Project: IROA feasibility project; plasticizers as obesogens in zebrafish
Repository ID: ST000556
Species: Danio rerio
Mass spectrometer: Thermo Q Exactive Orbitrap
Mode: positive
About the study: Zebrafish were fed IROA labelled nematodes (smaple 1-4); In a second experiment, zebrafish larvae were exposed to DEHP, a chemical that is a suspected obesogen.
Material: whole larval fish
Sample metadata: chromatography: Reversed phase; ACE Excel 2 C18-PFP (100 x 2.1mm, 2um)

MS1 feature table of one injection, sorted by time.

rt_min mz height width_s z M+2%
0.91 104.071 2.9e5 3 1 -
0.91 189.061 9.9e4 2 - -
0.91 171.051 8.2e4 2 - -
0.91 90.092 1.3e5 2 - -
0.91 142.025 9.9e4 2 - -
0.91 130.086 8.7e4 2 - -
0.91 79.520 8.6e4 11 - -
0.91 137.527 6.1e4 2 - -
0.92 117.085 1.8e5 2 - -
0.92 82.026 1.7e5 17 - -
0.92 267.118 7.9e4 1 - -
0.92 128.522 6.6e4 2 - -
0.92 211.043 5.6e4 2 - -
0.92 206.088 4.6e4 2 - -
0.92 152.585 6.8e4 2 - -
0.92 249.107 6.0e4 2 - -
0.92 253.127 5.9e4 2 - -
0.93 184.072 2.0e5 3 - -
0.93 152.022 5.2e4 3 - -
0.93 184.094 3.5e5 2 1 -
0.93 183.988 8.1e4 324 - -
0.94 119.001 7.7e4 16 - -
0.94 200.068 5.9e4 3 - -
0.94 127.072 1.1e5 2 - -
0.94 205.118 9.3e4 3 - -
0.95 123.594 9.2e4 3 - -
0.96 127.050 1.1e5 3 - -
0.96 136.041 2.7e5 3 - -
0.96 159.044 2.5e5 2 2 -
0.96 317.080 1.2e5 3 1 -
0.96 219.098 8.9e4 3 - -
0.96 113.038 5.2e4 3 - -
0.96 160.037 2.5e5 3 1 -
0.96 214.082 1.8e5 3 1 -
0.96 176.011 6.7e4 3 - -
0.97 132.102 4.7e4 3 - -
0.97 169.541 1.2e5 2 2 -
0.97 304.100 6.3e4 2 - -
0.97 104.034 5.4e4 10 - -
0.98 181.049 1.6e5 3 2 -
